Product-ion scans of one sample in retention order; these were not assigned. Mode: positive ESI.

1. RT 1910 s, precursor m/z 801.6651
mz_array = { 184.0841, 403.2891, 463.2150, 505.5541, 619.6278, 741.7964, 742.7086, 758.4156, 769.6318, 783.5626 };
intensity_array = { 51, 26, 34, 30, 29, 34, 72, 29, 26, 100 };

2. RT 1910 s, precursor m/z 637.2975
mz_array = { 147.1148, 329.2380, 330.2414, 337.0188, 393.0808, 469.1111, 525.1721, 581.2344, 637.2957 };
intensity_array = { 2, 5, 5, 12, 22, 7, 46, 100, 13 };

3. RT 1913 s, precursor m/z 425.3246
mz_array = { 215.0720, 269.1051, 322.3054, 365.1857, 366.2170, 367.1515, 369.3414, 384.1786, 407.2755, 408.3592 };
intensity_array = { 9, 9, 13, 12, 11, 13, 14, 99, 100, 20 };

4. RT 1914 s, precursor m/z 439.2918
mz_array = { 233.1399, 327.1001, 379.2343, 383.0938, 394.3191, 403.3468, 407.1821, 411.2867, 421.3253, 422.3024 };
intensity_array = { 10, 20, 14, 23, 11, 17, 9, 15, 100, 34 };

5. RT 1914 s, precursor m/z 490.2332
mz_array = { 95.0843, 97.1000, 109.0998, 222.9734, 223.9748, 224.9756, 486.2007, 487.2075, 488.2160, 490.2289 };
intensity_array = { 7, 6, 6, 95, 100, 51, 5, 12, 11, 11 };

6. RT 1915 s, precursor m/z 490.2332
mz_array = { 263.1578, 463.3714, 470.3096, 471.2449, 472.3091, 473.3770, 481.2898, 486.5269, 487.2547, 488.2442 };
intensity_array = { 9, 6, 5, 15, 12, 5, 4, 5, 100, 50 };

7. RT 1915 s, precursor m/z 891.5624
mz_array = { 224.9757, 488.2163, 489.2183, 490.2327, 491.2329 };
intensity_array = { 7, 2, 19, 13, 100 };

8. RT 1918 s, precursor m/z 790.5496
mz_array = { 184.0680, 572.4473, 591.4044, 605.5350, 649.4745, 731.5072, 732.4905, 772.6238, 773.5968, 781.5682 };
intensity_array = { 13, 4, 11, 100, 17, 76, 6, 25, 6, 5 };

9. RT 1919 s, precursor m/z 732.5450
mz_array = { 183.9770, 494.3736, 547.3994, 591.5981, 620.4897, 674.3374, 676.3634, 704.9980, 714.4441 };
intensity_array = { 100, 8, 3, 4, 2, 3, 2, 2, 16 };

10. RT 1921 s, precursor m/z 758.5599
mz_array = { 184.0116, 281.0970, 392.3781, 429.1444, 503.1379, 617.6245, 699.5691, 700.5634, 740.5548, 741.5486 };
intensity_array = { 100, 11, 7, 7, 14, 4, 12, 4, 17, 7 };

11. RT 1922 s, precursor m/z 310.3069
mz_array = { 128.1320, 149.1111, 181.1156, 198.1487, 205.1611, 251.1595, 254.2900, 275.2739, 282.2458, 293.2647 };
intensity_array = { 5, 3, 3, 6, 5, 6, 6, 73, 3, 100 };

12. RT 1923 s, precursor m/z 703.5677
mz_array = { 183.9414, 364.4217, 365.3162, 467.2728, 605.6056, 643.2568, 647.2950, 668.4406, 685.4607, 686.3896 };
intensity_array = { 100, 7, 4, 4, 4, 3, 3, 4, 32, 8 };

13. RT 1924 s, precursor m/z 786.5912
mz_array = { 184.0117, 601.5476, 603.7421, 681.4324, 726.6235, 727.5400, 728.6550, 743.6638, 768.6758, 769.7351 };
intensity_array = { 100, 6, 3, 4, 10, 19, 4, 4, 12, 7 };

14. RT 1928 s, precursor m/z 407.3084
mz_array = { 182.8264, 276.9928, 295.0999, 323.3270, 347.0569, 348.2767, 363.2885, 371.3933, 389.3567, 390.3217 };
intensity_array = { 6, 27, 100, 6, 30, 14, 17, 7, 62, 8 };

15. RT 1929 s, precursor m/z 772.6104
mz_array = { 183.9983, 385.4341, 503.3894, 631.6588, 667.6670, 711.6208, 713.5266, 729.6141, 754.6362, 755.6624 };
intensity_array = { 23, 4, 4, 2, 3, 2, 9, 2, 7, 100 };

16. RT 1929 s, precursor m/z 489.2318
mz_array = { 95.0843, 97.0999, 109.0998, 222.9734, 223.9748, 224.9756, 485.1992, 486.2008, 487.2138, 489.2288 };
intensity_array = { 6, 8, 6, 90, 10, 9, 12, 22, 55, 100 };

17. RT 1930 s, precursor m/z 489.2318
mz_array = { 377.1394, 401.0518, 429.4326, 431.4104, 433.3069, 471.4216, 472.3875, 481.1269, 486.5507, 487.2185 };
intensity_array = { 14, 22, 20, 17, 21, 44, 20, 17, 16, 100 };

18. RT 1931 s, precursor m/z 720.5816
mz_array = { 183.9878, 414.3179, 533.4289, 605.6347, 635.4646, 636.1266, 660.3748, 676.3396, 702.4937, 703.5013 };
intensity_array = { 100, 7, 6, 7, 65, 4, 5, 4, 21, 9 };

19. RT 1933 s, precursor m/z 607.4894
mz_array = { 323.1894, 341.1193, 413.2472, 589.4537, 590.5173 };
intensity_array = { 100, 5, 18, 8, 4 };

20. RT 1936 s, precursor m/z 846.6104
mz_array = { 564.1337, 661.6245, 705.7351, 726.4346, 759.5393, 761.6158, 786.3479, 787.5879, 828.7054, 829.5634 };
intensity_array = { 6, 100, 5, 6, 8, 8, 8, 14, 31, 5 };

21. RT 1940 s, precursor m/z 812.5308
mz_array = { 207.8780, 605.5383, 627.6306, 645.7065, 714.6578, 725.5530, 727.5393, 752.5693, 753.5549, 754.5630 };
intensity_array = { 99, 100, 80, 10, 61, 74, 19, 12, 19, 11 };

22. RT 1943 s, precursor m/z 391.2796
mz_array = { 113.0801, 148.9445, 166.9427, 233.0487, 261.0582, 279.0647, 289.2385, 373.2457 };
intensity_array = { 47, 53, 10, 5, 100, 71, 2, 3 };

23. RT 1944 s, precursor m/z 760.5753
mz_array = { 183.9958, 184.9497, 281.1376, 485.3762, 505.2273, 547.3626, 575.5354, 617.5005, 742.6056, 743.5477 };
intensity_array = { 100, 3, 4, 3, 3, 3, 11, 15, 9, 50 };

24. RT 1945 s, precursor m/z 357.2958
mz_array = { 115.0375, 227.9222, 237.9175, 267.9643, 287.0020, 298.8437, 316.8540, 317.8550, 326.8495 };
intensity_array = { 20, 14, 3, 30, 2, 4, 100, 6, 24 };

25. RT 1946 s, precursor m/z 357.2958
mz_array = { 114.9691, 132.9287, 227.0998, 245.0900, 265.2645, 285.2269, 296.9569, 315.1963, 339.1439, 340.0642 };
intensity_array = { 28, 20, 20, 100, 3, 3, 4, 3, 22, 6 };

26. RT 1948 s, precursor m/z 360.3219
mz_array = { 91.0531, 105.0685, 119.0840, 122.0948, 229.9202, 268.2958, 269.9622, 320.8499, 330.8462, 360.3249 };
intensity_array = { 3, 44, 10, 71, 3, 7, 4, 20, 5, 100 };

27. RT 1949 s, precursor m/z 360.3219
mz_array = { 105.1378, 121.9960, 296.9929, 300.9708, 315.2992, 318.0880, 324.2422, 332.1184, 342.1596, 343.1242 };
intensity_array = { 41, 100, 4, 6, 7, 5, 4, 5, 33, 9 };

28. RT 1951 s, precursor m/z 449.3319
mz_array = { 337.4038, 389.0368, 391.2620, 393.4014, 405.1338, 413.2917, 431.2218, 433.3128, 444.0609, 449.3342 };
intensity_array = { 11, 26, 13, 13, 15, 9, 89, 12, 13, 100 };

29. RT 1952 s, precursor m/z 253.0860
mz_array = { 108.9252, 116.9665, 126.9355, 132.9613, 150.9536, 168.9817, 192.9999, 195.0333, 229.9205, 239.9161 };
intensity_array = { 69, 55, 13, 23, 18, 100, 13, 40, 73, 20 };

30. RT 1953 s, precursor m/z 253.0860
mz_array = { 59.0866, 151.0747, 169.0545, 177.0478, 193.0762, 195.0092, 207.2641, 211.0410, 217.2361, 235.1639 };
intensity_array = { 23, 7, 8, 11, 43, 100, 7, 66, 20, 79 };

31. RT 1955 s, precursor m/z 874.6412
mz_array = { 503.3393, 590.2416, 689.6965, 754.6320, 787.4528, 788.2073, 789.4734, 830.1007, 844.4911, 856.5979 };
intensity_array = { 3, 8, 100, 6, 19, 3, 6, 5, 5, 19 };

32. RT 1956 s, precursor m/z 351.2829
mz_array = { 123.0412, 239.1317, 291.2679, 292.2853, 293.2843, 309.3581, 315.2580, 323.3665, 333.2944, 334.1949 };
intensity_array = { 17, 11, 47, 20, 38, 44, 42, 22, 100, 14 };

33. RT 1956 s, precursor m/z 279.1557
mz_array = { 95.0841, 109.1001, 121.0997, 123.1156, 149.0214, 179.0323, 201.0446, 255.9131, 261.1739, 261.2187 };
intensity_array = { 13, 13, 8, 7, 100, 10, 7, 7, 7, 14 };

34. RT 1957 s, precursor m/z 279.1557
mz_array = { 149.0338, 166.9452, 187.2073, 204.9948, 223.1750, 235.7779, 237.0136, 251.0637, 261.1872, 262.1783 };
intensity_array = { 24, 24, 5, 100, 5, 8, 8, 5, 43, 8 };

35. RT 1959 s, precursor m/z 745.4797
mz_array = { 183.9881, 203.0447, 219.0709, 503.4202, 604.5535, 672.3358, 726.7880, 727.8121, 728.4717, 745.4802 };
intensity_array = { 9, 6, 100, 2, 3, 15, 3, 12, 35, 2 };

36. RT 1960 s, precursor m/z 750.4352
mz_array = { 152.0046, 184.0707, 185.0743, 185.0910, 219.1712, 241.1530, 314.1068, 370.1690, 532.2702, 750.4354 };
intensity_array = { 4, 10, 2, 2, 7, 2, 21, 8, 20, 100 };

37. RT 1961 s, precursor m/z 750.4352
mz_array = { 184.0188, 185.0747, 314.0831, 370.1862, 532.2875, 533.3234, 588.3961, 707.5314, 731.7391, 732.6256 };
intensity_array = { 6, 3, 36, 13, 100, 8, 9, 3, 3, 3 };

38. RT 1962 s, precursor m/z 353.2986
mz_array = { 123.0952, 124.9963, 208.9752, 275.3146, 293.1072, 307.1791, 309.1707, 317.2739, 335.2372, 336.2365 };
intensity_array = { 9, 10, 8, 8, 23, 10, 8, 48, 100, 9 };

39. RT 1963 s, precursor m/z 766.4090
mz_array = { 120.9645, 121.0637, 133.0834, 146.9799, 184.0709, 184.1297, 219.1719, 247.2016, 583.4327, 668.4614 };
intensity_array = { 5, 5, 4, 12, 100, 4, 4, 4, 4, 5 };

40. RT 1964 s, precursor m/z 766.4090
mz_array = { 183.9636, 482.4341, 548.3158, 625.6431, 668.6592, 682.1117, 707.4808, 708.2462, 748.3472, 749.5847 };
intensity_array = { 10, 8, 12, 45, 19, 9, 100, 8, 33, 66 };

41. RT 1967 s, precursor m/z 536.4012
mz_array = { 181.0152, 184.0616, 240.0383, 281.0448, 437.1728, 503.0608, 504.1903, 519.0345, 520.0499, 528.1571 };
intensity_array = { 4, 3, 10, 18, 2, 28, 4, 100, 13, 2 };

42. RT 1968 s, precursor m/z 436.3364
mz_array = { 98.9830, 124.9980, 149.0220, 184.0709, 208.9496, 210.9469, 211.9492, 212.9434, 322.9088, 324.9079 };
intensity_array = { 100, 5, 6, 5, 4, 32, 5, 21, 3, 5 };

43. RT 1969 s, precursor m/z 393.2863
mz_array = { 149.0214, 150.0247, 151.0264, 155.0083, 167.0313, 168.0359, 217.0148, 337.0183, 351.2733, 393.2906 };
intensity_array = { 100, 84, 46, 14, 7, 11, 9, 13, 8, 60 };

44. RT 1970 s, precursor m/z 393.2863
mz_array = { 113.1472, 114.0802, 148.9449, 149.9938, 151.0421, 262.1143, 263.1748, 280.0902, 281.1097, 375.3177 };
intensity_array = { 28, 21, 74, 57, 33, 26, 27, 87, 100, 29 };

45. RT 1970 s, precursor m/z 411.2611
mz_array = { 125.1308, 175.0129, 217.0148, 231.0748, 299.1378, 327.0733, 329.2386, 355.1982, 369.1198, 411.2619 };
intensity_array = { 8, 46, 11, 100, 3, 10, 3, 79, 11, 16 };

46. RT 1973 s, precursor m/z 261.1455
mz_array = { 92.9692, 117.9516, 121.1001, 123.0775, 139.0851, 149.0207, 151.1151, 157.1375, 237.2140, 243.2052 };
intensity_array = { 46, 45, 60, 57, 44, 100, 41, 41, 41, 57 };

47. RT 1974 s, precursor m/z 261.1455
mz_array = { 135.0998, 173.0904, 183.1306, 205.1369, 216.0029, 217.0128, 225.1892, 234.7350, 243.2229 };
intensity_array = { 3, 9, 13, 35, 26, 26, 31, 10, 100 };

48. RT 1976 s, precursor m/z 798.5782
mz_array = { 184.0523, 591.5814, 613.6953, 657.4980, 711.5942, 737.5425, 739.6534, 780.4550, 781.4717, 792.5442 };
intensity_array = { 18, 100, 8, 7, 27, 7, 40, 22, 8, 10 };

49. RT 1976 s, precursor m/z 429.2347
mz_array = { 98.9830, 149.0426, 208.9503, 318.9180, 341.0138, 359.0238, 370.9580, 371.9521 };
intensity_array = { 100, 2, 64, 13, 6, 8, 4, 3 };

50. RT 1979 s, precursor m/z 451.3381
mz_array = { 245.0327, 307.2896, 391.1526, 392.2597, 393.2429, 395.2027, 410.2422, 423.5154, 434.4848, 442.7143 };
intensity_array = { 48, 18, 58, 90, 18, 100, 18, 18, 35, 25 };

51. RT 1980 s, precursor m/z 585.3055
mz_array = { 194.9423, 371.1392, 413.2915, 524.5666, 525.3640, 527.2633, 557.5044, 567.5812, 568.4515, 576.3698 };
intensity_array = { 100, 9, 38, 14, 13, 16, 12, 42, 41, 11 };

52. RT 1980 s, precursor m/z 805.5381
mz_array = { 99.9411, 133.0841, 158.9288, 184.0707, 185.0741, 244.7253, 326.6619, 348.7692, 604.9179, 746.6350 };
intensity_array = { 3, 15, 3, 100, 14, 3, 3, 4, 3, 4 };

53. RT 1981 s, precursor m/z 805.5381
mz_array = { 413.2773, 414.2821, 415.3344, 602.5693, 620.5787, 662.4569, 745.5199, 770.5081, 787.5757, 788.5958 };
intensity_array = { 66, 92, 53, 12, 100, 30, 9, 18, 24, 71 };

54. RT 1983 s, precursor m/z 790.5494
mz_array = { 133.0842, 184.0707, 185.0744, 186.0740, 197.9146, 391.2740, 482.3028, 572.2079, 573.3368, 605.5407 };
intensity_array = { 4, 100, 7, 3, 3, 4, 4, 10, 3, 6 };

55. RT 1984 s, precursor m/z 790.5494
mz_array = { 183.9868, 572.2056, 573.1907, 591.4468, 605.5789, 649.3295, 705.7407, 731.6400, 772.3494, 773.6045 };
intensity_array = { 25, 47, 18, 26, 100, 20, 23, 48, 20, 33 };

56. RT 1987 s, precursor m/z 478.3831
mz_array = { 391.3044, 406.2096, 419.4312, 420.2936, 436.4650, 442.3648, 443.4813, 460.3449, 461.4318, 470.2300 };
intensity_array = { 18, 11, 15, 11, 12, 12, 17, 100, 81, 15 };

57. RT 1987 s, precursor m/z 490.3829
mz_array = { 100.1108, 101.1143, 116.9668, 164.9175, 207.9730, 208.9819, 223.9747, 224.9758, 323.9538, 450.8876 };
intensity_array = { 38, 10, 4, 4, 3, 7, 10, 100, 3, 4 };

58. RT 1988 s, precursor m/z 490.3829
mz_array = { 318.1426, 371.0792, 392.2501, 417.1399, 431.4401, 435.3000, 448.3662, 449.0764, 473.4008, 474.4823 };
intensity_array = { 20, 17, 53, 22, 40, 44, 19, 19, 100, 51 };

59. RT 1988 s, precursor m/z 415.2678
mz_array = { 171.0031, 172.0063, 189.0132, 190.0165, 191.0180, 301.1371, 302.1406, 303.1430, 415.2668 };
intensity_array = { 4, 3, 9, 6, 1, 21, 50, 18, 100 };

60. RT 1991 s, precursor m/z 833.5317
mz_array = { 124.9981, 163.1103, 184.0707, 185.0748, 219.1709, 292.2067, 388.3470, 552.3372, 746.4670, 770.4944 };
intensity_array = { 4, 6, 100, 12, 23, 4, 3, 9, 35, 8 };

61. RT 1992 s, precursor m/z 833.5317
mz_array = { 355.1174, 517.7501, 542.3253, 648.4270, 704.3583, 746.5933, 760.5416, 770.5750, 790.7003, 815.6287 };
intensity_array = { 9, 9, 13, 15, 100, 72, 22, 19, 9, 36 };

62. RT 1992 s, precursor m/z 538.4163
mz_array = { 104.1057, 124.9982, 167.9773, 184.0707, 538.4136 };
intensity_array = { 100, 5, 3, 24, 35 };

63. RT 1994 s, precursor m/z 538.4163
mz_array = { 168.0535, 184.0586, 240.2430, 281.0027, 283.1017, 479.4108, 505.0569, 520.5859, 521.2238, 522.1834 };
intensity_array = { 6, 5, 5, 8, 9, 15, 25, 29, 100, 5 };

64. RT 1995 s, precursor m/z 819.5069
mz_array = { 184.1409, 634.7002, 647.2206, 721.6205, 732.5503, 759.6140, 760.4609, 776.6307, 801.7137, 802.8652 };
intensity_array = { 24, 99, 13, 18, 37, 17, 39, 23, 100, 25 };

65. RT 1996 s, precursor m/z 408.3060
mz_array = { 183.9946, 191.0830, 210.0773, 291.1695, 313.6882, 334.2319, 349.2906, 365.4108, 390.4513, 391.2328 };
intensity_array = { 17, 11, 13, 13, 16, 16, 12, 11, 100, 32 };

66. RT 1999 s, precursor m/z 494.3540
mz_array = { 155.0084, 322.3424, 340.3528, 420.3181, 476.3430, 494.3531 };
intensity_array = { 4, 100, 42, 12, 20, 19 };

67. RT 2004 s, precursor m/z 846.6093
mz_array = { 355.3954, 564.2360, 580.3333, 661.6753, 663.5637, 759.5209, 786.0304, 787.3445, 802.5211, 828.6848 };
intensity_array = { 3, 7, 4, 100, 3, 5, 5, 5, 3, 21 };

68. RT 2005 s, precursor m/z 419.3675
mz_array = { 127.0376, 130.9899, 133.0257, 148.9341, 167.0303, 275.0405, 309.2602, 327.2584, 345.3422, 401.3086 };
intensity_array = { 14, 22, 10, 42, 43, 21, 23, 68, 14, 100 };

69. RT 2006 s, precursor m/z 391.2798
mz_array = { 113.0364, 148.9444, 166.9455, 260.9878, 279.0773 };
intensity_array = { 29, 87, 17, 31, 100 };

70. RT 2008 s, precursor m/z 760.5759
mz_array = { 184.0318, 299.1631, 485.3826, 505.2125, 575.6255, 606.5275, 617.4099, 701.3663, 742.6396, 743.5907 };
intensity_array = { 100, 15, 16, 4, 12, 4, 36, 3, 9, 74 };

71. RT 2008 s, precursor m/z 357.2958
mz_array = { 115.0375, 227.9218, 267.9638, 276.8136, 279.9539, 287.0038, 298.8414, 316.8538, 317.8579, 326.8486 };
intensity_array = { 34, 15, 30, 3, 3, 6, 5, 100, 4, 22 };

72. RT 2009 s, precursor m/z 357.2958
mz_array = { 115.0848, 133.0137, 227.1251, 245.1362, 297.2147, 299.0453, 339.2026, 340.1859, 349.0345, 357.2971 };
intensity_array = { 21, 14, 10, 100, 11, 9, 44, 10, 7, 21 };

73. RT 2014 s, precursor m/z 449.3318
mz_array = { 285.0526, 347.2657, 364.0224, 389.1494, 391.2539, 393.0453, 403.3773, 405.2625, 431.2821, 432.3993 };
intensity_array = { 14, 14, 12, 31, 20, 45, 15, 22, 100, 56 };

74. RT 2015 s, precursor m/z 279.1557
mz_array = { 123.1140, 148.9848, 166.9639, 204.9764, 221.0933, 223.1125, 236.1479, 243.1833, 243.9431, 261.2334 };
intensity_array = { 6, 19, 49, 100, 5, 10, 8, 12, 9, 37 };

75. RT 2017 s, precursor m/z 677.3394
mz_array = { 184.0662, 403.3024, 579.5319, 617.4288, 619.4715, 633.0955, 658.7339, 659.6240, 660.6035, 668.3947 };
intensity_array = { 32, 34, 58, 39, 47, 48, 75, 100, 79, 32 };

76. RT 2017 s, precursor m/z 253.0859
mz_array = { 108.9251, 116.9664, 132.9612, 150.9537, 168.9816, 192.9999, 195.0329, 211.0271, 229.9203, 239.9157 };
intensity_array = { 42, 34, 18, 13, 100, 17, 42, 14, 52, 10 };

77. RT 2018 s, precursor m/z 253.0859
mz_array = { 59.0844, 169.0754, 177.0031, 193.0030, 195.0103, 197.1455, 207.1922, 210.9697, 217.1890, 235.0977 };
intensity_array = { 34, 6, 7, 31, 100, 7, 12, 72, 23, 78 };

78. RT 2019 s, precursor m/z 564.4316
mz_array = { 235.1724, 371.0790, 411.0309, 477.3936, 479.2636, 503.6543, 504.3591, 505.5179, 529.2941, 547.2080 };
intensity_array = { 3, 6, 3, 11, 7, 6, 6, 5, 4, 100 };

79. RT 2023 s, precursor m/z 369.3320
mz_array = { 95.0844, 102.0902, 109.1000, 123.1154, 135.1149, 147.1153, 161.1307, 166.0751, 324.3218, 327.0736 };
intensity_array = { 6, 4, 5, 3, 4, 3, 3, 2, 27, 100 };

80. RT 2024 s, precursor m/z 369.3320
mz_array = { 267.2474, 281.1977, 283.0304, 285.3289, 309.1698, 312.9549, 327.0238, 339.4067, 351.2456, 352.3098 };
intensity_array = { 88, 11, 12, 74, 29, 12, 100, 45, 82, 23 };

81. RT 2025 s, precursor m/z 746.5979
mz_array = { 183.9931, 219.2163, 220.2007, 547.3793, 605.5843, 661.1355, 703.4321, 710.7449, 728.4976, 729.4532 };
intensity_array = { 100, 8, 7, 9, 22, 4, 3, 3, 18, 13 };

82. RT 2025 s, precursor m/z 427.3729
mz_array = { 101.0584, 111.0426, 129.0529, 147.0632, 268.1064, 269.2082, 301.1439 };
intensity_array = { 53, 100, 68, 7, 2, 6, 2 };

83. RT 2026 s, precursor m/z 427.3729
mz_array = { 111.0165, 128.9353, 141.1324, 269.0884, 287.0971, 367.2200, 369.2229, 385.6928, 409.3632, 410.3732 };
intensity_array = { 4, 12, 2, 100, 28, 3, 2, 2, 8, 5 };

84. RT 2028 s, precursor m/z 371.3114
mz_array = { 101.0584, 111.0426, 116.9665, 129.0529, 147.0632, 192.8947, 195.0332, 268.9461, 310.9924, 329.0028 };
intensity_array = { 11, 27, 20, 25, 6, 3, 100, 8, 7, 5 };

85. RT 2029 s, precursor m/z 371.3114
mz_array = { 111.1186, 128.9923, 146.9901, 241.1021, 259.1354, 328.9864, 353.1621, 355.0475 };
intensity_array = { 3, 23, 21, 29, 100, 7, 3, 4 };

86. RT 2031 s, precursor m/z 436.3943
mz_array = { 98.9829, 100.9871, 124.9980, 149.0216, 184.0716, 208.9512, 210.9470, 211.9514, 212.9440, 324.9109 };
intensity_array = { 100, 3, 3, 3, 3, 4, 32, 3, 16, 4 };

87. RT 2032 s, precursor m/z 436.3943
mz_array = { 321.9649, 322.9611, 323.9815, 324.9803, 326.3669, 327.0333, 351.0533, 391.2590, 418.2804, 419.3320 };
intensity_array = { 15, 29, 34, 35, 10, 10, 8, 100, 45, 30 };

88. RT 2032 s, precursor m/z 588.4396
mz_array = { 101.0584, 111.0426, 115.0738, 129.0530, 157.1200, 171.1357, 183.0989, 201.1091, 313.2330, 529.3478 };
intensity_array = { 11, 18, 3, 13, 4, 3, 2, 22, 100, 3 };

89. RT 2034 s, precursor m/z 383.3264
mz_array = { 95.0843, 109.0999, 147.1147, 157.0990, 159.1148, 175.1093, 189.1250, 271.2018, 365.3153, 383.3261 };
intensity_array = { 4, 4, 2, 3, 3, 10, 3, 3, 25, 100 };

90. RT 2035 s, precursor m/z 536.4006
mz_array = { 104.1057, 149.0428, 181.0235, 184.0707, 240.0961, 281.0472, 299.0574, 344.9720, 415.0310, 536.3997 };
intensity_array = { 51, 16, 13, 22, 19, 20, 24, 6, 8, 100 };

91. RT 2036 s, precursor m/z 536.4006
mz_array = { 180.9302, 240.1347, 280.9667, 282.0007, 416.3180, 503.0425, 504.0967, 518.2614, 519.1268, 520.0787 };
intensity_array = { 4, 6, 29, 4, 4, 40, 7, 16, 100, 17 };

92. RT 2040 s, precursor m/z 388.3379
mz_array = { 91.0530, 92.9135, 99.1101, 106.8899, 118.0847, 133.0839, 159.1622, 296.3269 };
intensity_array = { 51, 7, 5, 8, 20, 23, 5, 100 };

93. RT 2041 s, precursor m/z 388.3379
mz_array = { 182.0442, 245.0023, 269.3282, 329.1170, 339.2852, 346.2014, 347.1092, 360.9293, 370.2661, 371.2598 };
intensity_array = { 2, 3, 2, 2, 3, 6, 3, 2, 34, 100 };

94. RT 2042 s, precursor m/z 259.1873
mz_array = { 129.0587, 147.0939, 157.1744, 177.2128, 199.1251, 202.1751, 217.0069, 223.2526, 241.1485, 242.8591 };
intensity_array = { 47, 89, 12, 13, 27, 5, 10, 9, 100, 8 };

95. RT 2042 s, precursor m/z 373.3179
mz_array = { 101.0586, 102.0617, 111.0426, 112.0461, 129.0530, 130.0563, 131.0574, 187.0942, 246.9571, 284.2625 };
intensity_array = { 49, 28, 100, 56, 59, 27, 13, 37, 31, 20 };

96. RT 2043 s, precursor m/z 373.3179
mz_array = { 128.9547, 130.0412, 147.0048, 148.0570, 241.0653, 242.1241, 243.1523, 259.2518, 260.1664, 261.1500 };
intensity_array = { 21, 11, 15, 15, 13, 25, 27, 23, 65, 100 };

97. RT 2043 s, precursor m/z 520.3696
mz_array = { 133.0841, 155.0083, 348.3578, 366.3683, 446.3330, 502.3582, 520.3676 };
intensity_array = { 3, 5, 100, 50, 14, 24, 23 };

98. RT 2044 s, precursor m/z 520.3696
mz_array = { 348.3511, 366.3344, 477.3021, 502.3766, 503.3109 };
intensity_array = { 4, 33, 3, 100, 12 };

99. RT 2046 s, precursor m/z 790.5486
mz_array = { 184.1215, 314.3430, 514.3850, 515.2974, 605.6072, 731.5533, 747.3497, 756.6123, 772.5891, 773.5541 };
intensity_array = { 6, 5, 10, 5, 100, 5, 5, 5, 18, 17 };

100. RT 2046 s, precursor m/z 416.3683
mz_array = { 111.0427, 119.0840, 129.0530, 296.3274, 298.3418 };
intensity_array = { 3, 100, 3, 24, 4 };

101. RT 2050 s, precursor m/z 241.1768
mz_array = { 111.1326, 127.0497, 129.1102, 180.8876, 187.1897, 198.2107, 205.2115, 209.1232, 223.1978, 224.0324 };
intensity_array = { 12, 8, 12, 6, 14, 6, 41, 7, 100, 9 };

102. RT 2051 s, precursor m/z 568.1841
mz_array = { 163.1183, 355.0528, 371.0431, 507.3169, 519.1050, 533.2288, 549.4744, 550.5024, 551.4831, 560.3763 };
intensity_array = { 2, 2, 35, 2, 100, 4, 4, 9, 5, 2 };

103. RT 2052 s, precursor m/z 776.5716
mz_array = { 184.0483, 591.6217, 636.5018, 678.6709, 717.6744, 718.9010, 740.3817, 758.4669, 759.6437, 776.5746 };
intensity_array = { 47, 65, 17, 13, 10, 13, 11, 69, 27, 100 };

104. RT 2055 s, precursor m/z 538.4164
mz_array = { 104.1058, 124.9983, 167.9775, 184.0707, 477.2647, 538.4152 };
intensity_array = { 100, 4, 3, 20, 2, 41 };

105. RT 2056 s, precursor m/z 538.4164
mz_array = { 282.0272, 283.0885, 452.9273, 477.2928, 478.3982, 479.3672, 495.3872, 505.1612, 520.9910, 521.9687 };
intensity_array = { 4, 8, 4, 19, 6, 7, 4, 24, 100, 9 };

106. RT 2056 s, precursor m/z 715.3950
mz_array = { 547.2092, 603.2709, 659.3323, 715.3947 };
intensity_array = { 18, 100, 75, 59 };

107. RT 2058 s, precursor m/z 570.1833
mz_array = { 371.1584, 372.0849, 373.0195, 509.4173, 520.1934, 521.0959, 551.7603, 552.4218, 553.3905, 561.9254 };
intensity_array = { 34, 8, 25, 43, 11, 100, 8, 19, 41, 13 };

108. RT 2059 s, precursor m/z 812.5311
mz_array = { 184.0482, 208.0304, 605.6382, 627.6505, 645.7444, 714.6777, 725.6597, 753.5422, 794.5238, 795.5275 };
intensity_array = { 11, 75, 94, 62, 14, 31, 100, 25, 16, 13 };

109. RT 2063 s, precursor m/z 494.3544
mz_array = { 155.0083, 322.3424, 340.3528, 420.3180, 476.3428, 494.3528 };
intensity_array = { 5, 100, 42, 12, 19, 20 };

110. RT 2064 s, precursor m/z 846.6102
mz_array = { 134.0616, 153.8543, 184.0706, 201.1738, 293.3374, 390.2420, 413.3286, 555.3708, 736.6930, 759.4341 };
intensity_array = { 6, 6, 100, 6, 6, 5, 5, 5, 6, 9 };

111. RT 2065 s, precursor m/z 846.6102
mz_array = { 510.3973, 661.6506, 726.5270, 759.5261, 761.4213, 787.4718, 803.8667, 828.6510, 829.4492, 846.6133 };
intensity_array = { 5, 100, 7, 13, 5, 4, 4, 22, 5, 10 };

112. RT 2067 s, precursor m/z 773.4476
mz_array = { 184.0694, 185.1169, 714.6934, 715.4314, 717.3020, 720.3253, 730.5105, 737.4829, 755.8062, 756.7557 };
intensity_array = { 100, 22, 44, 42, 36, 22, 26, 26, 41, 39 };

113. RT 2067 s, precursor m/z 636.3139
mz_array = { 145.8403, 182.0307, 184.0707, 211.8941, 281.1299, 451.5273, 537.4554, 550.0851, 556.4035, 573.0364 };
intensity_array = { 5, 7, 100, 7, 6, 6, 5, 5, 6, 5 };

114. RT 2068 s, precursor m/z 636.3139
mz_array = { 184.0354, 516.5571, 550.9027, 551.9032, 576.3364, 578.3408, 594.7149, 601.5621, 618.3439, 619.2755 };
intensity_array = { 15, 13, 12, 13, 20, 12, 13, 16, 54, 100 };

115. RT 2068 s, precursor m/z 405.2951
mz_array = { 149.0211, 167.9653, 229.9206, 242.0824, 302.0686, 302.9364, 339.9338, 346.8167, 354.3321, 365.8925 };
intensity_array = { 100, 3, 5, 3, 4, 5, 3, 6, 3, 14 };

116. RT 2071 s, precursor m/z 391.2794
mz_array = { 113.0629, 148.9525, 166.9728, 261.0874, 279.1086 };
intensity_array = { 25, 82, 17, 27, 100 };

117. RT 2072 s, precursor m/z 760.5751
mz_array = { 183.9804, 219.0950, 220.0820, 575.5386, 606.6849, 617.4911, 619.4991, 715.4755, 742.4758, 743.5631 };
intensity_array = { 100, 12, 4, 8, 6, 6, 4, 5, 12, 20 };

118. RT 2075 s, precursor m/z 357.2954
mz_array = { 115.0375, 209.9094, 227.9220, 237.9176, 267.9640, 276.8112, 279.9535, 287.0023, 316.8539, 326.8493 };
intensity_array = { 29, 4, 20, 6, 30, 5, 4, 7, 100, 22 };

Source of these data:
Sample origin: Homo sapiens
Mass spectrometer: LTQ Orbitrap Velos
Material: cultured lung cells, lipid extract
Method: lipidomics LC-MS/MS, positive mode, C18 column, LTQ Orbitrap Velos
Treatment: mock infection
Strain: Calu-3
Extract: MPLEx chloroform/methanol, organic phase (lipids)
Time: 48 h
Title: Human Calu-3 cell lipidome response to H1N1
